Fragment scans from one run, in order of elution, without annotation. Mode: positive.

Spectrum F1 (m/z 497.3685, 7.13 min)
LARGE (above 20% of base peak): 199.148 495.346. SMALL (below 20%): 177.110 192.176 223.130 281.250 325.221 343.234 427.205 479.347.

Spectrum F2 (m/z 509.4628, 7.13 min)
LARGE (above 20% of base peak): 107.084 135.119 143.107 219.211 237.220 238.226 255.231 256.240 397.269 455.316.

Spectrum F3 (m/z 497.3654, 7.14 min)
LARGE (above 20% of base peak): 495.343 497.361. SMALL (below 20%): 91.058 123.112 147.077 184.040 285.249 287.169 479.342 479.398.

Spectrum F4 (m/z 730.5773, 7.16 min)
LARGE (above 20% of base peak): 173.152 231.193 730.566. SMALL (below 20%): 115.113 117.090 175.132 232.199 289.235 713.542 714.548.

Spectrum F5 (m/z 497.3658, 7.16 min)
LARGE (above 20% of base peak): 497.360. SMALL (below 20%): 107.088 143.101 149.097 177.080 177.114 285.188 407.328 479.348 495.343.

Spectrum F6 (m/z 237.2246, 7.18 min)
LARGE (above 20% of base peak): 109.102 121.100 135.115 149.132 163.150 219.212. SMALL (below 20%): 95.085 123.117 137.131 220.212.

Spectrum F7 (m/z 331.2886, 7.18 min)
LARGE (above 20% of base peak): 239.237 313.274. SMALL (below 20%): 95.087 109.101 121.101 137.133 222.230 240.237 257.248 314.277.

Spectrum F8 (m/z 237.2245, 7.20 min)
LARGE (above 20% of base peak): 121.102 135.116 219.210 237.221. SMALL (below 20%): 95.085 97.103 111.079 137.132 149.134 220.214.

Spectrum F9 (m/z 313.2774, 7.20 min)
LARGE (above 20% of base peak): 135.044 161.095 311.164. SMALL (below 20%): 95.087 118.078 146.074 149.063 162.099 177.050 203.102.

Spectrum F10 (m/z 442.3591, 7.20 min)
LARGE (above 20% of base peak): 188.128 206.139 439.313 440.319 442.356. SMALL (below 20%): 95.087 163.145 189.132 215.172 423.360.

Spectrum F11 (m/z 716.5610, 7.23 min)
LARGE (above 20% of base peak): 699.530 716.550. SMALL (below 20%): 133.090 174.007 227.104 354.327 391.188 503.308 700.530 714.439.

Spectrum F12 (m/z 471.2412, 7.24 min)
LARGE (above 20% of base peak): 471.237. SMALL (below 20%): 161.093 163.144 203.179 399.293 437.309 453.339 455.352 469.293 469.370.

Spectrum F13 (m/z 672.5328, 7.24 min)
LARGE (above 20% of base peak): 655.499 672.526. SMALL (below 20%): 133.088 177.111 241.256 265.162 329.305 656.503 657.509 670.439.

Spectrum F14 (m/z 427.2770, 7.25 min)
LARGE (above 20% of base peak): 133.086 151.097 347.316. SMALL (below 20%): 189.085 259.159 285.283 348.321 349.320 393.307 425.306.

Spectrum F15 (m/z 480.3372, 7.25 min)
LARGE (above 20% of base peak): 99.045 140.083 150.013 203.139 203.180 226.158 269.255 461.339 477.352 480.336.

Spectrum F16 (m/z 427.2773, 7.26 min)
LARGE (above 20% of base peak): 151.097 347.315 348.321. SMALL (below 20%): 107.069 133.089 152.100 197.226 231.055 425.264 425.309.

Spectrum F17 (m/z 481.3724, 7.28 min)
LARGE (above 20% of base peak): 481.365. SMALL (below 20%): 99.043 123.040 139.073 143.087 167.035 223.069 251.088 265.091 479.348.

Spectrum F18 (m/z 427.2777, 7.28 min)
LARGE (above 20% of base peak): 151.097 347.315 384.193 385.197. SMALL (below 20%): 125.109 162.142 207.215 285.275 348.318 425.375.

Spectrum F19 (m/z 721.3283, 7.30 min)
LARGE (above 20% of base peak): 232.076 250.085 721.320. SMALL (below 20%): 105.033 177.089 203.070 204.081 233.077 251.088 365.129.

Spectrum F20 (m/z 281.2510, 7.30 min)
LARGE (above 20% of base peak): 121.102 153.092 243.232. SMALL (below 20%): 95.085 149.093 189.163 225.220 245.227 261.243 263.235.

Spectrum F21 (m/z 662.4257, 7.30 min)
LARGE (above 20% of base peak): 384.193 385.199. SMALL (below 20%): 149.128 250.083 281.183 301.214 303.233 386.199 659.433 660.443.

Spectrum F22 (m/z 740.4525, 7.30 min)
LARGE (above 20% of base peak): 232.076 250.086 362.212 384.194. SMALL (below 20%): 204.080 233.078 251.088 379.239 380.241 402.206.

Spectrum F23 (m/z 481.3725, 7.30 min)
LARGE (above 20% of base peak): 481.366. SMALL (below 20%): 99.046 109.101 166.090 225.221 267.938 269.245 441.288 479.306 479.349.

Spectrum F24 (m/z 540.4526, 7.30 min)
LARGE (above 20% of base peak): 523.421 524.425 540.446. SMALL (below 20%): 133.086 149.132 177.113 285.280 327.201 329.307 525.434.

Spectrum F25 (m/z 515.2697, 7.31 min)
LARGE (above 20% of base peak): 397.270 513.354 515.263. SMALL (below 20%): 371.253 398.273 439.278 454.311 455.311 456.316 512.341.

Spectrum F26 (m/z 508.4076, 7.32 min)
LARGE (above 20% of base peak): 109.101 121.100 125.097 131.086 133.104 143.108 145.101 255.209 455.357 473.363.

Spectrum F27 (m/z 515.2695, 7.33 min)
LARGE (above 20% of base peak): 397.273 455.314 513.355 515.262. SMALL (below 20%): 371.258 398.275 429.288 439.281 440.292 456.314.

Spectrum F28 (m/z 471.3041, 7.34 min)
LARGE (above 20% of base peak): 195.121 391.341. SMALL (below 20%): 107.083 133.085 177.112 196.127 277.149 285.280 392.344 469.317.

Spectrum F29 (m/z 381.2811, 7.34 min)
LARGE (above 20% of base peak): 250.085 379.280 381.278. SMALL (below 20%): 93.074 148.990 189.009 205.082 232.076 233.081 251.086.

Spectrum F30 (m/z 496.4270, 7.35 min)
LARGE (above 20% of base peak): 413.324 414.326 479.391 480.400. SMALL (below 20%): 133.087 177.113 283.175 285.277 415.326 496.421.

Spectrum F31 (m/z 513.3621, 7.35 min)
LARGE (above 20% of base peak): 397.271 398.272 455.313 456.316 511.336. SMALL (below 20%): 105.073 411.284 439.287 440.286 457.323.

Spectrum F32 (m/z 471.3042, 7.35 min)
LARGE (above 20% of base peak): 195.123 391.342 392.342. SMALL (below 20%): 133.088 135.115 151.110 209.155 285.279 469.307 469.350.

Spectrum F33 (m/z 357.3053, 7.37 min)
LARGE (above 20% of base peak): 118.086 121.100 135.115 163.075 247.240 265.251 339.290. SMALL (below 20%): 105.034 266.259 355.287.

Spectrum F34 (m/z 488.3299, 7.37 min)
LARGE (above 20% of base peak): 391.342 392.350. SMALL (below 20%): 109.100 121.101 137.137 145.100 195.123 439.354 457.363 485.291.

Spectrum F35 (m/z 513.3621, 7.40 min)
LARGE (above 20% of base peak): 397.271 455.313 513.354. SMALL (below 20%): 371.256 398.274 415.282 435.366 439.289 456.315 511.339.

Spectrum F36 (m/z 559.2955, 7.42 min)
LARGE (above 20% of base peak): 559.288. SMALL (below 20%): 142.939 265.099 367.280 411.315 435.313 439.337 455.325 456.334 480.423.

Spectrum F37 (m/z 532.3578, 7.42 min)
LARGE (above 20% of base peak): 435.367 452.393. SMALL (below 20%): 239.148 313.209 397.270 436.369 453.398 529.340 530.358 532.358.

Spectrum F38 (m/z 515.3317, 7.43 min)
LARGE (above 20% of base peak): 397.270 435.370 436.372 513.353. SMALL (below 20%): 239.150 371.254 415.278 429.299 455.312 456.315.

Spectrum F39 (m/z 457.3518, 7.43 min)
LARGE (above 20% of base peak): 457.350. SMALL (below 20%): 133.105 135.114 147.115 215.176 231.175 257.228 381.270 454.305 455.311.

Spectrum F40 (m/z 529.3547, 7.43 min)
LARGE (above 20% of base peak): 435.369 436.372 452.395 529.350. SMALL (below 20%): 239.154 287.203 313.209 371.254 397.272 527.328.

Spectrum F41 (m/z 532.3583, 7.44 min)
LARGE (above 20% of base peak): 435.367 436.371 452.395. SMALL (below 20%): 239.144 342.249 385.230 397.271 453.399 529.351 530.352.

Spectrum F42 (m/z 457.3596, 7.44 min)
LARGE (above 20% of base peak): 105.071 107.084 147.117 187.144 201.160 257.225 437.337 439.361 454.295 455.313.

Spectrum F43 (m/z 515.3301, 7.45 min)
LARGE (above 20% of base peak): 371.254 435.368 513.355. SMALL (below 20%): 133.085 177.106 239.149 354.253 415.284 436.371 455.311.

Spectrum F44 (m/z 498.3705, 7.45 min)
LARGE (above 20% of base peak): 381.276 382.277 439.316 479.339 495.344 496.348. SMALL (below 20%): 133.086 395.292 423.285 440.324.

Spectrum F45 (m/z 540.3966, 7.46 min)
LARGE (above 20% of base peak): 457.349 458.353. SMALL (below 20%): 109.063 147.115 149.127 251.237 252.243 282.201 459.349 523.419.

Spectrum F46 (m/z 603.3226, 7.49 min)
LARGE (above 20% of base peak): 603.315. SMALL (below 20%): 142.939 195.060 239.087 243.123 265.102 483.366 499.362 524.450 525.453.

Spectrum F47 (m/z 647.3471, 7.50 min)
LARGE (above 20% of base peak): 527.389 647.339. SMALL (below 20%): 142.937 239.086 265.102 528.389 529.386 543.381 567.372 645.441.

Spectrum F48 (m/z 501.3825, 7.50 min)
LARGE (above 20% of base peak): 498.362 499.370 501.376. SMALL (below 20%): 95.051 125.058 135.081 151.113 195.117 217.145 389.338.

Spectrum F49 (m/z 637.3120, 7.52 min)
LARGE (above 20% of base peak): 337.021 581.242 637.303. SMALL (below 20%): 115.052 143.101 147.120 227.046 501.381 582.245 634.428.

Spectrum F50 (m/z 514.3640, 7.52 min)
LARGE (above 20% of base peak): 183.097 353.243 354.252 355.259 371.254 397.270 455.311 511.340 512.343 514.359.

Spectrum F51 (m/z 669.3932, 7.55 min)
LARGE (above 20% of base peak): 283.262 589.429 590.433. SMALL (below 20%): 284.261 545.401 584.467 591.432 653.480.

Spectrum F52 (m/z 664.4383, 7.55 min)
LARGE (above 20% of base peak): 567.446 584.472 585.480 589.429. SMALL (below 20%): 307.154 337.125 531.259 568.451 586.472 590.444.

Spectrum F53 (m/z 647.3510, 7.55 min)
LARGE (above 20% of base peak): 133.087 142.937 237.071 265.104 527.392 528.394 544.417 567.388 567.444 568.445.

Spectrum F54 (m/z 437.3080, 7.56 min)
LARGE (above 20% of base peak): 121.040 149.096 157.999 159.121 185.984 191.185 258.222 318.302 351.184 435.299.

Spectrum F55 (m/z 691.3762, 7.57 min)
LARGE (above 20% of base peak): 691.368. SMALL (below 20%): 142.938 239.087 365.136 527.391 571.418 572.421 589.426 591.425 611.470.

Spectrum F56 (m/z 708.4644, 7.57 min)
LARGE (above 20% of base peak): 628.497 629.502. SMALL (below 20%): 133.089 283.258 611.471 613.508 630.503 633.453 705.472 706.409.

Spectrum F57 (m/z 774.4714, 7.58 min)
LARGE (above 20% of base peak): 677.481 678.483. SMALL (below 20%): 659.472 672.536 673.523 674.532 679.490.

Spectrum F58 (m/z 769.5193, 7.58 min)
LARGE (above 20% of base peak): 672.526 673.530 677.481. SMALL (below 20%): 224.085 263.172 382.332 674.529 678.465 766.025 767.467.

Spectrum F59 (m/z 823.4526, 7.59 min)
LARGE (above 20% of base peak): 703.495 722.512 723.513 823.445. SMALL (below 20%): 177.110 249.791 393.224 497.355 704.493 721.506.

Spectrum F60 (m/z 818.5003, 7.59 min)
LARGE (above 20% of base peak): 721.505 722.512. SMALL (below 20%): 497.346 703.496 717.560 718.561 723.513 724.517 815.567 816.534.

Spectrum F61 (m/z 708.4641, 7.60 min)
LARGE (above 20% of base peak): 628.498 629.498. SMALL (below 20%): 354.989 427.259 611.472 612.484 613.486 630.495 633.435 706.431.

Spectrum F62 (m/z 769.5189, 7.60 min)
LARGE (above 20% of base peak): 672.526 673.527 677.482. SMALL (below 20%): 91.056 142.175 449.284 655.504 674.529 675.541 766.476.

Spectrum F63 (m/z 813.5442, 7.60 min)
LARGE (above 20% of base peak): 716.550 717.554 718.556 721.507. SMALL (below 20%): 310.301 441.214 497.353 722.509 810.503 811.485.

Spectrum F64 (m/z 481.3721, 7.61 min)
LARGE (above 20% of base peak): 121.101 479.347. SMALL (below 20%): 227.198 255.234 269.222 441.227 461.297 464.340 478.334 479.232.

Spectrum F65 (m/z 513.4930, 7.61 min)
LARGE (above 20% of base peak): 239.237 257.248 275.253 347.219 397.273 455.311 511.339. SMALL (below 20%): 361.235 371.258 398.270.

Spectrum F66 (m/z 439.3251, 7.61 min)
LARGE (above 20% of base peak): 107.086 121.100 135.118 147.116 189.162 203.179 331.181 373.204 423.362 437.301.

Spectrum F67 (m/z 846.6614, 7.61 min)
LARGE (above 20% of base peak): 107.082 173.154 231.196 232.206 295.195 331.214 551.430 569.431 765.536 807.998.

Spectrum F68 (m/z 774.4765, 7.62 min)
LARGE (above 20% of base peak): 677.479 678.488. SMALL (below 20%): 209.155 659.480 673.523 678.538 679.478 771.501 772.487 772.538.

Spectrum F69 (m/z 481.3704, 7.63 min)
LARGE (above 20% of base peak): 481.364. SMALL (below 20%): 153.127 209.188 255.234 383.317 439.306 441.224 441.340 479.294 479.347.

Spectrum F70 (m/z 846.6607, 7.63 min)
LARGE (above 20% of base peak): 846.652. SMALL (below 20%): 115.111 117.089 173.154 231.196 232.204 331.214 347.279 829.628 830.631.

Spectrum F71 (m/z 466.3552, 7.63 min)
LARGE (above 20% of base peak): 466.349. SMALL (below 20%): 161.098 191.116 191.152 239.145 340.292 383.321 423.360 451.351 463.337.

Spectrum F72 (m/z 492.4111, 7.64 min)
LARGE (above 20% of base peak): 109.102 119.084 125.097 133.102 135.118 143.106 147.115 201.165 213.168 283.261.

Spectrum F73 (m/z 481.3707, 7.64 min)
LARGE (above 20% of base peak): 479.348 481.365. SMALL (below 20%): 204.187 223.065 255.234 256.223 267.235 383.313 441.233 479.221.

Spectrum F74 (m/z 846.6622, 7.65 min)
LARGE (above 20% of base peak): 846.650. SMALL (below 20%): 115.112 173.153 231.198 289.239 347.280 829.626 830.622 832.624 843.554.

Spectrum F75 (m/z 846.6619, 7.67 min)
LARGE (above 20% of base peak): 846.651. SMALL (below 20%): 115.111 173.154 191.166 231.197 232.196 233.175 347.279 829.621 831.618.

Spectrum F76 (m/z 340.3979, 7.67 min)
LARGE (above 20% of base peak): 340.394. SMALL (below 20%): 105.035 129.055 163.076 211.213 217.195 250.222 261.160 279.276 338.100.

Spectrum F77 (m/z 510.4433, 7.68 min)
LARGE (above 20% of base peak): 105.070 107.087 109.101 191.107 347.221 354.252 371.249 397.273 455.311 493.411.

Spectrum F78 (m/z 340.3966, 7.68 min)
LARGE (above 20% of base peak): 340.394. SMALL (below 20%): 105.033 163.075 180.113 217.204 257.265 279.227 280.241 338.111.

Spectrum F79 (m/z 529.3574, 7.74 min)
LARGE (above 20% of base peak): 123.040 165.086 166.096 219.134 229.160 287.196 354.255 355.259 397.273 455.311.

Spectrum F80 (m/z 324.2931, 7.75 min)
LARGE (above 20% of base peak): 111.116 139.112 149.131 163.149 177.164 181.158 247.242 248.246 265.252 266.259.

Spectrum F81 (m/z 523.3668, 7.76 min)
LARGE (above 20% of base peak): 523.361. SMALL (below 20%): 93.069 119.087 125.099 135.116 201.166 309.278 489.355 520.338 521.352.

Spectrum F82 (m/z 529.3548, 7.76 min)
LARGE (above 20% of base peak): 397.273 527.341 529.352. SMALL (below 20%): 119.086 123.040 167.069 219.132 311.224 390.271 439.293.

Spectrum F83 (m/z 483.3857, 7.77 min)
LARGE (above 20% of base peak): 481.365 483.381. SMALL (below 20%): 195.120 397.310 480.348.

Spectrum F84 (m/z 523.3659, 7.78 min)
LARGE (above 20% of base peak): 95.087 105.069 131.086 143.107 145.104 173.130 229.197 309.274 489.357 521.346.

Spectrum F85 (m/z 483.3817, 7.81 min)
LARGE (above 20% of base peak): 481.366 483.377. SMALL (below 20%): 435.366.

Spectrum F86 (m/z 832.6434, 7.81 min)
LARGE (above 20% of base peak): 832.635. SMALL (below 20%): 133.087 170.113 266.979 339.244 349.244 719.430 815.612 817.600 830.551.

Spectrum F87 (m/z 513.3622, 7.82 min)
LARGE (above 20% of base peak): 183.098 347.219 354.254 355.256 371.255 415.281 429.299 455.313 456.319 511.337.

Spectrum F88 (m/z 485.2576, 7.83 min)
LARGE (above 20% of base peak): 482.370 483.375 485.252. SMALL (below 20%): 139.113 165.130 213.095 247.171 406.396 434.357 468.413.

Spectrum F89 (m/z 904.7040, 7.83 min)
LARGE (above 20% of base peak): 904.693. SMALL (below 20%): 98.071 231.195 233.182 249.199 289.235 485.248 888.670 901.555 902.544.

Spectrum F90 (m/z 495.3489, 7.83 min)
LARGE (above 20% of base peak): 107.085 125.097 143.107 355.261 379.261 381.278 382.277 439.317 493.331 495.348.

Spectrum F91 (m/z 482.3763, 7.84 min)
LARGE (above 20% of base peak): 383.313 384.314 463.274 479.353 480.355. SMALL (below 20%): 119.084 183.202 283.271 399.285 416.163.

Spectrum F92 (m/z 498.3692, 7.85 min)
LARGE (above 20% of base peak): 381.276 382.278 439.319 498.363. SMALL (below 20%): 379.259 395.294 423.285 440.319 495.344 496.348.

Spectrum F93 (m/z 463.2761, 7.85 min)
LARGE (above 20% of base peak): 383.313 384.313. SMALL (below 20%): 117.090 174.164 231.199 289.252 297.271 357.192 461.332 463.270.

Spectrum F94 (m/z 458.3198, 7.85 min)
LARGE (above 20% of base peak): 133.087 151.096 361.328 362.332 439.352. SMALL (below 20%): 107.084 119.087 159.117 203.180 440.364.

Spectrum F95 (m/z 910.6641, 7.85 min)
LARGE (above 20% of base peak): 910.653. SMALL (below 20%): 137.101 377.295 513.322 563.379 851.437 906.697 907.557 908.594 908.699.

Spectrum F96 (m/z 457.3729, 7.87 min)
LARGE (above 20% of base peak): 285.259 361.332 362.335 439.356 457.367. SMALL (below 20%): 107.085 117.073 121.101 147.115 203.173.

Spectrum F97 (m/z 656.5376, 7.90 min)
LARGE (above 20% of base peak): 639.504 656.532. SMALL (below 20%): 133.087 141.114 245.159 265.162 313.307 415.247 640.500 641.509.

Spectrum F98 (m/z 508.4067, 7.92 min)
LARGE (above 20% of base peak): 91.056 101.058 107.087 119.084 125.096 135.117 159.102 227.181 428.339 473.366.

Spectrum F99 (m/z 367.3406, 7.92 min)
LARGE (above 20% of base peak): 105.069 111.118 117.071 119.086 131.082 133.101 145.100 147.118 255.207 365.134.

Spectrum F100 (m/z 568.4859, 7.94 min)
LARGE (above 20% of base peak): 551.453 552.454 568.479. SMALL (below 20%): 133.086 177.112 269.284 313.309 327.204 357.337 553.468.

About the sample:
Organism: Homo sapiens
Mass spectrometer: maXis
Material: skin swab
Study: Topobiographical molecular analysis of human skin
